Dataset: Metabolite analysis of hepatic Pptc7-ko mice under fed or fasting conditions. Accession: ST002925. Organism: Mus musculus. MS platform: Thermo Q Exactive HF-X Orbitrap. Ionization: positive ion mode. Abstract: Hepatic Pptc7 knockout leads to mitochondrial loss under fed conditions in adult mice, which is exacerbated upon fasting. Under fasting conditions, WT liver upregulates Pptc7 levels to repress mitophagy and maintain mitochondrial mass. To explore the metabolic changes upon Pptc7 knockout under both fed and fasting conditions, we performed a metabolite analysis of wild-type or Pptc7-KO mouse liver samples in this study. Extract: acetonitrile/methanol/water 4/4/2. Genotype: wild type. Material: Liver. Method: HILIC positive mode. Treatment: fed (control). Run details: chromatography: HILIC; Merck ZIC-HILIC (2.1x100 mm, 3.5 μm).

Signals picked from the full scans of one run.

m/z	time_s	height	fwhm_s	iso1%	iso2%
268.1368	636	9.4e5	6	-	-
349.0991	636	7.1e5	3	25	-
159.0762	636	6.5e5	5	-	-
326.1094	636	5.4e5	3	-	-
406.1204	636	4.5e5	3	-	-
230.3227	636	4.5e5	5	-	-
334.0976	636	3.5e5	3	-	-
154.1336	637	1.7e6	4	7	-
789.1663	637	1.4e6	3	32	-
301.0959	637	8.6e5	4	12	-
303.1113	637	8.3e5	4	-	-
277.0960	637	7.5e5	5	-	-
111.0919	637	7.2e5	15	-	-
378.1152	637	7.1e5	5	-	-
95.0607	637	6.5e5	6	-	-
604.0418	637	6.2e5	2	-	-
232.1172	637	5.4e5	3	-	-
328.0898	637	5.4e5	4	-	-
100.0760	637	5.2e5	7	-	-
291.0979	637	5.0e5	4	-	-
185.0979	637	4.8e5	4	-	-
305.1269	637	4.7e5	3	-	-
345.1873	637	4.2e5	3	-	-
780.5497	637	4.2e5	4	-	-
275.1344	637	3.8e5	3	-	-
101.0349	637	3.5e5	4	-	-
519.2227	637	3.4e5	4	-	-
260.0694	637	3.4e5	4	-	-
100.0508	637	3.2e5	3	-	-
111.0266	637	3.1e5	3	-	-
200.1027	637	3.1e5	6	-	-
166.0860	637	3.6e6	5	11	-
582.0601	637	3.4e6	4	18	-
136.0616	637	3.3e6	5	6	-
269.1160	637	2.7e6	4	8	-
274.1101	637	1.8e6	5	16	-
157.0606	637	1.5e6	9	-	-
348.0697	637	1.3e6	4	-	-
92.0169	637	9.7e5	4	-	-
119.0582	637	8.0e5	4	-	-
151.0534	637	7.6e5	4	-	-
849.2042	637	4.8e5	3	-	-
114.0914	637	4.1e5	7	-	-
180.0874	637	3.6e5	4	-	-
401.2137	637	3.4e5	7	-	-
76.0398	637	3.1e5	3	-	-
349.1169	638	3.0e6	4	14	-
116.0707	638	1.8e6	7	-	-
161.0918	638	1.5e6	4	-	-
227.1023	638	1.4e6	4	-	-
215.1023	638	1.1e6	4	-	-
717.1072	638	8.0e5	3	-	-
174.0871	638	7.9e5	4	-	-
368.1114	638	5.3e5	3	-	-
709.5137	638	5.2e5	3	-	-
188.0040	638	4.9e5	3	-	-
393.1681	638	4.2e5	4	-	-
130.0974	638	3.8e5	4	-	-
318.1905	638	3.7e5	4	-	-
175.1074	638	3.5e5	6	-	-
275.1596	638	3.1e5	4	-	-
630.0700	639	3.5e6	3	21	-
126.0219	639	2.3e6	5	-	-
344.0903	639	1.7e6	4	-	-
245.0829	639	1.6e6	5	-	-
291.1183	639	1.5e6	4	-	-
273.1076	639	1.3e6	3	-	-
625.1143	639	1.1e6	4	-	-
247.0933	639	7.9e5	3	-	-
318.1652	639	6.6e5	4	-	-
897.2145	639	6.3e5	3	-	-
460.2684	639	6.3e5	10	26	-
277.1387	639	5.8e5	3	-	-
132.0655	639	5.5e5	6	-	-
182.0843	639	5.3e5	3	-	-
652.0519	639	4.5e5	2	-	-
646.0392	639	3.6e5	2	-	-
213.1231	639	3.4e5	5	-	-
164.0915	639	3.4e5	7	-	-
144.0653	639	2.9e6	3	10	-
405.0088	639	2.4e6	4	11	-
96.0448	639	1.5e6	4	-	-
126.0549	639	1.3e6	4	-	-
168.0653	639	9.8e5	4	-	-
422.0350	639	9.1e5	4	-	-
98.0604	639	5.7e5	4	-	-
97.0287	639	5.3e5	4	-	-
426.9905	639	4.7e5	4	-	-
535.1635	639	4.5e5	3	-	-
303.1367	639	3.8e5	7	-	-
234.1695	639	3.2e5	3	-	-
266.1227	639	3.2e5	3	-	-
217.1292	640	2.6e6	4	-	-
386.0679	640	1.0e6	5	-	-
190.1257	640	7.5e5	8	-	-
867.1601	640	5.1e5	3	-	-
247.1656	640	4.1e5	5	-	-
754.1570	640	1.8e6	4	-	-
309.4191	640	1.3e6	5	-	-
306.7708	640	1.3e6	5	-	-
937.1529	640	1.1e6	3	-	-
234.1330	640	5.4e5	4	-	-
471.1462	640	5.3e5	4	-	-
712.0921	640	5.1e5	4	-	-
76.0219	641	2.4e6	2	-	-
306.0746	641	1.3e6	6	-	-
177.0325	641	7.7e5	6	-	-
290.0797	642	1.5e6	5	-	-
116.0166	642	9.3e5	5	-	-
340.0805	642	6.3e5	5	-	-
144.0111	642	5.1e5	4	-	-
88.0220	642	5.0e5	5	-	-
470.1433	642	3.1e6	5	-	-
245.0587	642	2.2e6	5	-	-
142.0320	642	1.8e6	5	-	-
80.0499	642	1.2e6	3	-	-
653.1208	642	9.7e5	4	-	-
307.7350	642	9.1e5	5	-	-
810.5240	642	4.8e5	9	-	-
162.0217	643	3.9e6	5	-	-
308.4420	643	2.7e6	3	-	-
291.0639	643	2.7e6	5	-	-
76.0219	643	2.4e6	3	-	-
346.0464	643	2.4e6	7	-	-
637.1572	643	1.4e6	5	40	-
613.1586	643	1.1e6	5	47	-
307.8057	643	4.9e5	4	-	-
322.0693	643	4.6e5	7	-	-
82.0656	643	3.5e5	7	-	-
102.0552	643	3.3e6	6	-	-
131.0470	643	1.7e6	5	-	-
172.0730	643	5.0e5	5	-	-
129.6874	643	4.6e5	7	-	-
112.0395	643	4.4e5	7	-	-
107.0606	643	3.9e5	9	-	-
125.0710	644	1.4e6	7	-	-
147.5139	644	9.9e5	6	-	-
146.6403	644	9.1e5	6	-	-
790.1027	644	6.0e5	4	-	-
85.0419	644	3.7e5	4	-	-
85.0289	645	7.1e5	7	-	-
203.1388	645	7.1e5	6	-	-
492.1063	645	4.7e5	4	-	-
225.0533	645	4.2e5	8	-	-
74.0969	645	1.7e6	2	-	-
310.1126	645	3.5e5	2	-	-
234.1697	645	3.5e5	5	-	-
169.0581	646	2.8e6	4	-	-
218.1383	646	1.5e6	6	-	-
275.1596	646	1.4e6	4	-	-
162.1122	646	1.3e6	5	-	-
255.0642	646	7.6e5	4	-	-
809.5214	646	7.4e5	9	-	-
659.1382	646	5.5e5	7	-	-
357.1651	646	4.6e5	3	-	-
230.1134	646	3.6e5	2	-	-
234.0968	646	1.1e6	16	-	-
190.1184	646	1.0e6	5	-	-
252.1073	646	8.7e5	13	-	-
352.0544	646	8.1e5	3	-	-
205.0815	646	7.0e5	3	-	-
269.1491	646	6.5e5	5	-	-
241.0485	646	5.0e5	4	-	-
118.1227	646	4.9e5	3	-	-
197.1031	646	4.6e5	4	-	-
173.0918	646	3.6e5	8	-	-
431.2492	646	3.4e5	4	-	-
105.1106	646	3.3e5	25	-	-
130.0860	646	3.2e5	3	-	-
248.1489	646	3.1e5	8	-	-
106.0865	647	2.8e6	4	-	-
133.0737	647	1.2e6	4	-	-
708.5109	647	6.7e5	5	34	-
620.0990	647	6.4e5	4	22	-
722.5088	647	4.4e5	6	-	-
791.5108	647	3.4e5	3	40	-
114.0663	648	4.0e6	26	-	-
127.0866	648	3.1e5	6	-	-
74.0970	648	2.5e6	4	-	-
128.0818	648	2.4e6	2	-	-
144.9821	648	1.1e6	7	-	-
177.0391	648	5.6e5	5	-	-
104.9926	648	5.6e5	5	-	-
146.9801	648	5.3e5	5	-	-
370.0974	648	5.3e5	4	-	-
126.1026	648	3.3e5	9	-	-
375.0526	648	3.2e5	3	-	-
218.1132	649	1.8e6	4	9	-
120.1020	649	8.7e5	27	-	-
90.0918	649	6.8e5	28	-	-
146.5260	649	3.8e5	2	-	-
145.6608	649	3.4e5	3	-	-
233.1129	649	4.0e6	6	9	-
86.0605	649	3.7e6	5	5	-
147.0891	649	3.1e6	3	-	-
130.0608	649	2.5e6	3	-	-
150.0945	649	1.6e6	10	10	-
314.1592	649	1.6e6	7	17	-
87.0445	649	9.3e5	4	-	-
224.0694	649	6.0e5	4	-	-
